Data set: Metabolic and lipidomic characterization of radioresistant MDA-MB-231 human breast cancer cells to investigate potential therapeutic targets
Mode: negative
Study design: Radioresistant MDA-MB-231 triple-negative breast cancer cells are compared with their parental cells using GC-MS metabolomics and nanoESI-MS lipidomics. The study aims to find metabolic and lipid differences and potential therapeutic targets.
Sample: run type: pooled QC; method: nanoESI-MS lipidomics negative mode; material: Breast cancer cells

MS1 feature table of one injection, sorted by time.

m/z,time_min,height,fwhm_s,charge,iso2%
610.6,0.97,7.0e3,7,-,-
568.1,0.97,6.5e3,3,1,-
789.1,0.97,6.2e3,7,-,-
790.4,0.97,5.6e3,12,-,-
612.9,0.97,4.9e3,6,-,-
750.5,0.97,3.1e3,4,-,-
559.3,0.97,6.3e3,2,-,-
835.5,0.97,6.2e3,9,-,-
863.7,0.97,6.2e3,2,-,-
593.1,0.97,4.0e3,8,-,-
630.8,0.97,3.9e3,11,-,-
580.7,0.97,3.5e3,5,-,-
589.1,0.98,4.6e3,6,-,-
834.4,0.98,4.0e3,7,-,-
719.6,0.98,3.4e3,6,-,-
1087.5,0.98,3.0e3,3,-,-
638.1,0.98,2.9e3,8,-,-
580.2,0.98,5.5e3,14,-,-
746.7,0.98,2.9e3,5,-,-
642.1,0.98,2.9e3,6,-,-
639.1,0.98,2.8e3,4,-,-
1069.8,0.98,3.0e3,4,-,-
533.6,0.98,2.9e3,6,-,-
748.6,0.98,6.1e3,10,-,-
757.8,0.98,5.1e3,4,-,-
626.4,0.98,3.0e3,2,-,-
592.2,0.98,6.5e3,7,-,-
611.7,0.98,4.5e3,1,-,-
568.6,0.98,3.6e3,1,-,-
837.0,0.98,3.4e3,1,-,-
864.7,0.98,2.9e3,1,-,-
539.0,0.99,7.3e3,7,-,-
596.1,0.99,6.1e3,6,-,-
616.4,0.99,5.4e3,1,-,-
888.6,0.99,4.2e3,3,-,-
861.6,0.99,3.9e3,5,-,-
764.4,0.99,2.9e3,3,-,-
582.2,0.99,6.3e3,6,-,-
591.6,0.99,3.6e3,2,-,-
1042.5,0.99,3.4e3,3,-,-
721.6,0.99,3.4e3,5,-,-
776.5,0.99,3.0e3,6,-,-
1036.9,0.99,3.0e3,12,-,-
593.6,0.99,6.2e3,1,-,-
607.0,0.99,5.5e3,4,-,-
1063.7,0.99,3.1e3,11,-,-
766.5,0.99,3.0e3,10,-,-
832.1,0.99,3.3e3,2,-,-
1039.4,0.99,3.1e3,3,-,-
592.1,0.99,5.8e3,5,-,-
510.6,0.99,4.3e3,1,-,-
588.6,0.99,3.8e3,3,-,-
1066.8,0.99,3.7e3,11,-,-
591.1,0.99,3.5e3,12,-,-
642.1,0.99,3.2e3,13,-,-
549.3,1.00,3.3e3,4,-,-
561.4,1.00,7.4e3,4,-,-
595.2,1.00,6.8e3,6,-,-
719.6,1.00,3.6e3,3,-,-
611.3,1.00,6.3e3,3,-,-
578.6,1.00,4.4e3,1,-,-
552.1,1.00,4.3e3,3,-,-
805.7,1.00,3.8e3,3,-,-
624.1,1.00,3.5e3,9,-,-
1040.7,1.00,5.0e3,7,-,-
533.1,1.00,3.9e3,15,-,-
1066.3,1.00,3.9e3,4,-,-
844.5,1.00,3.3e3,5,-,-
1043.7,1.00,3.0e3,2,-,-
837.5,1.00,2.9e3,4,-,-
785.0,1.01,5.3e3,2,-,-
567.4,1.01,4.8e3,1,-,-
888.5,1.01,4.4e3,7,-,-
510.0,1.01,4.2e3,9,-,-
597.2,1.01,4.1e3,7,-,-
599.5,1.01,3.1e3,9,-,-
631.3,1.01,3.0e3,3,-,-
637.0,1.01,2.9e3,1,-,-
809.0,1.01,5.2e3,12,-,-
1067.9,1.01,3.9e3,23,-,-
809.4,1.01,3.6e3,3,-,-
776.5,1.01,3.6e3,4,-,-
633.2,1.01,3.4e3,6,-,-
773.8,1.01,3.1e3,1,-,-
693.5,1.01,3.0e3,7,-,-
809.8,1.01,4.6e3,6,-,-
810.5,1.01,4.3e3,5,1,-
757.5,1.01,3.2e3,2,-,-
556.2,1.01,2.9e3,1,-,-
846.5,1.01,2.9e3,5,-,-
616.1,1.01,7.0e3,3,-,-
607.0,1.01,6.7e3,11,-,-
567.0,1.01,5.2e3,13,-,-
1042.4,1.01,3.3e3,9,-,-
718.4,1.01,6.9e3,1,-,-
557.2,1.01,5.3e3,9,-,-
613.0,1.01,5.1e3,3,-,-
784.2,1.01,5.0e3,13,-,-
511.4,1.01,4.9e3,2,-,-
775.6,1.01,4.8e3,9,-,-
569.2,1.01,3.5e3,6,-,-
581.4,1.01,3.2e3,3,-,-
784.0,1.02,4.7e3,14,-,-
835.9,1.02,3.9e3,1,-,-
888.7,1.02,3.3e3,2,-,-
549.0,1.02,3.1e3,11,-,-
550.2,1.02,5.3e3,9,-,-
806.7,1.02,4.0e3,8,-,-
750.6,1.02,3.6e3,6,-,-
596.2,1.02,6.8e3,9,-,-
591.7,1.02,3.8e3,2,-,-
600.0,1.02,3.6e3,7,-,-
617.4,1.02,3.1e3,3,-,-
612.2,1.02,6.6e3,8,-,-
568.2,1.02,5.7e3,5,-,-
593.4,1.02,5.4e3,4,-,-
758.3,1.02,4.7e3,9,-,-
617.0,1.02,4.3e3,12,-,-
762.6,1.02,3.8e3,5,-,-
1013.6,1.02,3.2e3,2,-,-
599.8,1.02,3.2e3,5,-,-
1065.6,1.02,4.4e3,8,-,-
600.2,1.02,4.0e3,1,-,-
783.2,1.02,3.4e3,3,-,-
507.1,1.02,3.4e3,6,-,-
621.2,1.02,3.4e3,6,-,-
844.4,1.02,3.2e3,7,-,-
834.1,1.02,3.2e3,4,-,-
589.6,1.02,3.2e3,2,-,-
621.0,1.02,3.0e3,1,-,-
560.1,1.03,5.2e3,6,-,-
556.8,1.03,5.0e3,6,-,-
550.2,1.03,4.8e3,6,-,-
816.5,1.03,3.2e3,2,-,-
792.5,1.03,3.1e3,3,-,-
911.6,1.03,3.0e3,9,-,-
820.5,1.03,3.0e3,7,-,-
1064.5,1.03,3.0e3,6,-,-
538.1,1.03,6.8e3,6,-,-
510.1,1.03,3.7e3,9,-,-
641.1,1.03,3.3e3,14,-,-
577.0,1.03,3.1e3,5,-,-
844.3,1.03,2.9e3,2,-,-
886.6,1.03,5.7e3,5,-,-
540.3,1.03,4.5e3,1,-,-
576.4,1.03,3.0e3,3,-,-
832.3,1.03,2.8e3,1,-,-
861.5,1.03,3.9e3,3,-,-
578.5,1.03,3.4e3,1,-,-
507.1,1.03,3.3e3,5,-,-
873.1,1.03,3.1e3,1,-,-
887.6,1.04,6.9e3,7,-,-
611.3,1.04,6.0e3,2,-,-
606.6,1.04,5.1e3,7,-,-
631.9,1.04,3.9e3,1,-,-
551.1,1.04,3.8e3,5,-,-
1062.9,1.04,3.5e3,1,-,-
624.2,1.04,3.1e3,4,-,-
556.9,1.04,5.3e3,4,-,-
836.6,1.04,3.7e3,1,1,-
534.0,1.04,3.5e3,2,-,-
805.4,1.04,3.4e3,5,-,-
1038.5,1.04,3.3e3,5,-,-
1064.5,1.04,3.1e3,7,-,-
1089.3,1.04,2.9e3,4,-,-
511.2,1.04,5.6e3,3,-,-
790.5,1.04,5.1e3,4,-,-
597.2,1.04,4.7e3,12,-,-
551.1,1.04,4.3e3,13,-,-
540.2,1.04,3.7e3,8,-,-
1087.8,1.04,3.0e3,8,-,-
889.7,1.04,3.0e3,2,-,-
718.6,1.04,6.0e3,11,-,-
607.7,1.04,5.5e3,3,-,-
832.6,1.04,3.7e3,6,-,-
816.4,1.04,3.1e3,3,-,-
634.5,1.04,3.0e3,11,-,-
509.2,1.04,5.8e3,4,-,-
608.4,1.05,6.6e3,6,-,-
592.5,1.05,4.7e3,1,-,-
632.0,1.05,3.5e3,5,-,-
508.2,1.05,2.8e3,6,-,-
578.1,1.05,7.1e3,12,1,-
614.0,1.05,5.0e3,11,-,-
576.1,1.05,4.9e3,8,-,-
759.2,1.05,4.8e3,3,-,-
836.6,1.05,4.1e3,5,1,-
598.2,1.05,4.0e3,15,-,-
722.6,1.05,3.8e3,2,-,-
640.2,1.05,3.8e3,5,-,-
773.6,1.05,2.9e3,15,-,-
863.7,1.05,6.4e3,9,-,-
818.4,1.05,5.2e3,3,-,-
819.4,1.05,4.4e3,9,-,-
1067.6,1.05,4.4e3,9,1,-
578.9,1.05,4.1e3,5,-,-
618.1,1.05,3.9e3,9,1,-
607.4,1.05,3.8e3,1,-,-
1062.7,1.05,3.4e3,9,-,-
577.3,1.05,3.3e3,4,-,-
864.3,1.05,2.9e3,1,-,-
600.4,1.05,2.9e3,1,-,-
576.1,1.05,4.7e3,7,-,-
633.0,1.05,3.8e3,6,-,-
831.1,1.05,3.4e3,11,-,-
581.5,1.05,3.2e3,2,-,-
766.7,1.05,3.0e3,3,-,-
549.0,1.05,3.0e3,3,-,-
1061.9,1.05,2.9e3,11,-,-
511.9,1.05,2.8e3,2,-,-
761.3,1.05,7.0e3,6,-,-
808.2,1.05,6.4e3,2,-,-
886.7,1.05,6.2e3,4,-,-
807.0,1.05,5.0e3,4,-,-
631.0,1.05,4.4e3,15,-,-
606.2,1.05,4.0e3,7,-,-
832.3,1.05,3.5e3,8,-,-
764.7,1.05,3.2e3,3,-,-
745.5,1.05,3.2e3,2,-,-
1062.4,1.05,3.1e3,8,1,-
616.1,1.06,7.4e3,4,-,-
1038.5,1.06,3.9e3,6,-,-
818.2,1.06,3.9e3,1,-,-
617.8,1.06,3.4e3,5,-,-
718.3,1.06,3.3e3,1,-,-
1040.8,1.06,3.3e3,3,-,-
639.9,1.06,3.2e3,7,-,-
1068.5,1.06,3.2e3,4,-,-
538.1,1.06,6.7e3,10,-,-
810.1,1.06,4.1e3,16,-,-
831.5,1.06,3.8e3,12,-,-
626.2,1.06,3.5e3,8,-,-
633.4,1.06,2.8e3,3,-,-
596.3,1.06,7.2e3,7,-,-
595.4,1.06,5.6e3,3,-,-
596.8,1.06,3.1e3,1,-,-
575.7,1.06,3.0e3,3,-,-
605.9,1.06,2.9e3,1,-,-
639.4,1.06,2.9e3,2,-,-
539.4,1.06,6.0e3,3,-,-
613.9,1.06,5.5e3,8,-,-
889.6,1.06,3.2e3,9,-,-
837.4,1.06,3.0e3,2,-,-
1040.6,1.07,4.8e3,5,-,-
616.5,1.07,4.8e3,2,-,-
864.6,1.07,4.0e3,4,1,-
776.6,1.07,3.1e3,4,-,-
1037.9,1.07,3.0e3,1,-,-
748.1,1.07,4.2e3,4,-,-
522.9,1.07,3.6e3,1,-,-
631.3,1.07,2.9e3,2,-,-
1097.8,1.07,2.8e3,1,1,-
509.0,1.07,5.6e3,5,-,-
590.1,1.07,5.2e3,11,-,-
861.6,1.07,3.8e3,3,-,-
579.1,1.07,3.5e3,7,-,-
534.5,1.07,6.6e3,2,-,-
565.8,1.07,6.0e3,1,-,-
611.2,1.07,5.7e3,1,-,-
836.7,1.07,4.7e3,2,-,-
719.5,1.07,4.6e3,4,-,-
656.5,1.07,3.3e3,2,-,-
1068.9,1.07,3.2e3,4,-,-
745.6,1.07,3.1e3,2,-,-
642.0,1.07,2.9e3,9,-,-
719.6,1.07,4.3e3,6,-,-
630.6,1.07,3.7e3,6,-,-
1012.5,1.07,3.6e3,9,-,-
887.6,1.08,6.5e3,7,1,-
611.7,1.08,5.6e3,8,-,-
556.8,1.08,5.1e3,6,-,-
1066.5,1.08,4.3e3,2,-,-
804.5,1.08,3.5e3,7,-,-
598.4,1.08,3.4e3,3,-,-
791.4,1.08,3.3e3,9,-,-
567.1,1.08,5.9e3,9,-,-
612.1,1.08,5.6e3,2,-,-
534.0,1.08,5.6e3,2,-,-
836.3,1.08,4.8e3,6,-,-
774.5,1.08,3.7e3,14,-,-
632.3,1.08,3.6e3,3,-,-
508.4,1.08,3.5e3,2,-,-
785.2,1.08,6.8e3,5,-,-
607.0,1.08,4.7e3,1,-,-
589.3,1.08,3.7e3,1,-,-
749.6,1.08,3.4e3,9,-,-
889.5,1.08,3.3e3,9,-,-
883.6,1.08,3.0e3,5,-,-
1059.0,1.08,2.8e3,4,-,-
577.7,1.08,4.2e3,1,-,-
600.1,1.08,4.1e3,4,-,-
552.1,1.08,3.8e3,7,-,-
762.5,1.08,3.4e3,4,-,-
570.2,1.08,3.1e3,2,-,-
1042.5,1.08,2.8e3,9,1,-
1033.7,1.08,2.8e3,1,-,-
635.8,1.08,2.8e3,6,-,-
568.2,1.08,6.6e3,7,-,-
612.5,1.08,5.4e3,1,-,-
784.9,1.08,5.3e3,1,-,-
750.5,1.08,3.9e3,4,1,-
862.7,1.08,3.1e3,6,-,-
640.7,1.08,3.0e3,1,-,-
1039.0,1.08,2.9e3,1,-,-
595.4,1.09,4.8e3,1,-,-
510.2,1.09,3.2e3,10,-,-
778.6,1.09,3.1e3,4,-,-
764.5,1.09,2.9e3,3,1,-
766.5,1.09,2.9e3,7,-,-
626.2,1.09,2.8e3,5,-,-
667.2,1.09,2.8e3,3,-,-
722.6,1.09,3.6e3,3,1,-
1068.7,1.09,3.1e3,4,-,-
556.3,1.09,3.1e3,6,-,-
746.5,1.09,3.0e3,8,-,-
636.0,1.09,3.0e3,15,-,-
616.0,1.09,6.8e3,4,-,-
609.9,1.09,5.8e3,3,-,-
615.6,1.09,5.1e3,2,-,-
594.8,1.09,4.6e3,2,-,-
1014.5,1.09,3.1e3,9,-,-
639.6,1.09,3.0e3,5,-,-
773.8,1.09,2.9e3,5,-,-
1039.8,1.09,2.9e3,9,-,-
582.1,1.09,5.4e3,7,-,-
593.1,1.09,4.4e3,10,-,-
861.6,1.09,4.3e3,4,1,-
510.3,1.09,3.9e3,7,-,-
577.0,1.09,3.8e3,1,-,-
1041.7,1.09,3.3e3,9,1,-
820.4,1.09,3.0e3,9,-,-
762.7,1.09,2.8e3,1,-,-
567.3,1.09,5.4e3,4,-,-
805.4,1.09,4.0e3,4,-,-
762.1,1.09,3.8e3,10,-,-
812.3,1.09,3.1e3,10,-,-
642.3,1.09,3.0e3,6,-,-
883.6,1.10,4.3e3,5,1,-
775.6,1.10,4.0e3,6,-,-
640.4,1.10,3.7e3,1,-,-
821.6,1.10,3.5e3,3,-,-
1065.0,1.10,3.5e3,5,-,-
569.2,1.10,3.4e3,7,-,-
622.0,1.10,2.8e3,8,-,-
560.0,1.10,5.6e3,5,-,-
888.6,1.10,4.7e3,7,-,-
550.5,1.10,3.8e3,5,-,-
810.6,1.10,3.7e3,4,-,-
622.1,1.10,3.4e3,6,-,-
818.4,1.10,6.6e3,5,1,-
587.9,1.10,5.6e3,7,-,-
835.6,1.10,5.5e3,6,-,-
833.7,1.10,4.4e3,7,-,-
832.1,1.10,4.0e3,3,-,-
844.5,1.10,3.8e3,5,-,-
601.1,1.10,3.1e3,4,1,-
833.9,1.10,3.0e3,1,-,-
719.9,1.10,2.9e3,1,-,-
551.1,1.10,3.9e3,10,-,-
749.5,1.10,3.5e3,2,-,-
816.3,1.10,3.2e3,4,-,-
553.2,1.10,2.8e3,10,-,-
613.2,1.11,5.0e3,4,-,-
784.8,1.11,4.5e3,1,-,-
750.6,1.11,3.4e3,5,-,-
776.6,1.11,3.3e3,4,-,-
644.1,1.11,2.9e3,7,-,-
792.2,1.11,2.9e3,3,-,-
1043.4,1.11,2.8e3,3,-,-
558.5,1.11,7.1e3,1,-,-
610.7,1.11,6.9e3,2,-,-
550.2,1.11,5.0e3,2,-,-
809.0,1.11,5.0e3,4,-,-
579.9,1.11,4.1e3,1,-,-
1066.5,1.11,4.0e3,13,1,-
534.0,1.11,3.8e3,5,-,-
533.2,1.11,3.6e3,12,-,-
640.2,1.11,3.5e3,4,-,-
625.7,1.11,3.1e3,6,-,-
566.4,1.11,7.1e3,1,-,-
612.3,1.11,6.5e3,13,-,-
609.5,1.11,6.1e3,11,-,-
590.1,1.11,5.3e3,9,-,-
758.3,1.11,5.1e3,3,-,-
597.3,1.11,4.4e3,8,-,-
552.1,1.11,4.3e3,7,-,-
758.9,1.11,4.3e3,4,-,-
1062.4,1.11,3.7e3,3,-,-
1060.5,1.11,3.4e3,13,-,-
559.9,1.11,5.1e3,6,-,-
632.1,1.11,4.8e3,4,-,-
1066.2,1.11,3.6e3,2,-,-
864.6,1.11,3.5e3,7,-,-
617.4,1.11,3.3e3,4,-,-
790.5,1.12,6.9e3,1,1,-
818.6,1.12,6.3e3,2,1,-
534.3,1.12,6.0e3,2,-,-
591.9,1.12,5.5e3,3,-,-
578.5,1.12,4.5e3,1,-,-
533.1,1.12,3.0e3,6,-,-
